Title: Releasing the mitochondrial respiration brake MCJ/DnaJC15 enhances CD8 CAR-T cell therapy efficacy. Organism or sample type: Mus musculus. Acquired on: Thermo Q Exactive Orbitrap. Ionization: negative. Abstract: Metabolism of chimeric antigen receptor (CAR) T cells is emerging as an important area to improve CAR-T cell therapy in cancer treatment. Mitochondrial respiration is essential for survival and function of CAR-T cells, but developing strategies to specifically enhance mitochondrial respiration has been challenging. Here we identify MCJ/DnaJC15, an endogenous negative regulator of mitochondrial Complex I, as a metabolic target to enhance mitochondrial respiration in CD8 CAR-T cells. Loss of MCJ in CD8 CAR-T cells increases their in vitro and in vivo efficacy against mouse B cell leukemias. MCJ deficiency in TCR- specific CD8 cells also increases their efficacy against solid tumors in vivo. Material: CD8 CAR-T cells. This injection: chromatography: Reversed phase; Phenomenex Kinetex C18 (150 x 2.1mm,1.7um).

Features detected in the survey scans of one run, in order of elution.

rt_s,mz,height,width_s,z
229,732.410,6.1e4,6,-
229,525.282,5.9e4,6,-
229,606.342,5.3e4,5,-
229,844.535,2.7e5,5,1
229,257.176,2.5e5,1,-
229,704.415,1.5e5,6,1
229,634.373,1.2e5,6,1
229,158.893,1.0e5,4,-
229,181.014,7.2e4,11,-
229,175.025,6.1e4,6,-
229,552.295,5.2e4,3,-
229,594.342,3.4e5,4,1
229,88.988,2.8e5,8,-
229,171.139,2.1e5,2,-
229,500.278,1.8e5,5,-
229,147.030,1.1e5,7,-
229,346.056,6.9e4,7,-
229,710.426,6.7e4,5,-
229,255.197,5.9e4,2,-
229,648.389,5.6e4,5,-
230,133.014,3.0e5,6,-
230,524.278,1.8e5,5,-
230,686.404,1.6e5,9,-
230,237.871,1.1e5,4,-
230,622.373,9.8e4,6,-
230,323.672,5.6e4,2,-
230,271.228,1.3e5,3,-
230,664.420,7.4e4,7,-
230,637.392,6.4e4,6,-
230,129.019,6.0e4,8,-
230,566.310,5.9e4,2,-
230,125.900,5.1e4,3,-
230,299.099,3.1e5,20,-
230,198.897,2.4e5,3,-
230,185.155,7.4e4,3,-
230,654.363,7.3e4,6,-
230,758.425,5.3e4,7,-
231,269.212,1.3e5,3,-
231,192.023,1.2e5,8,-
231,426.022,6.2e5,9,-
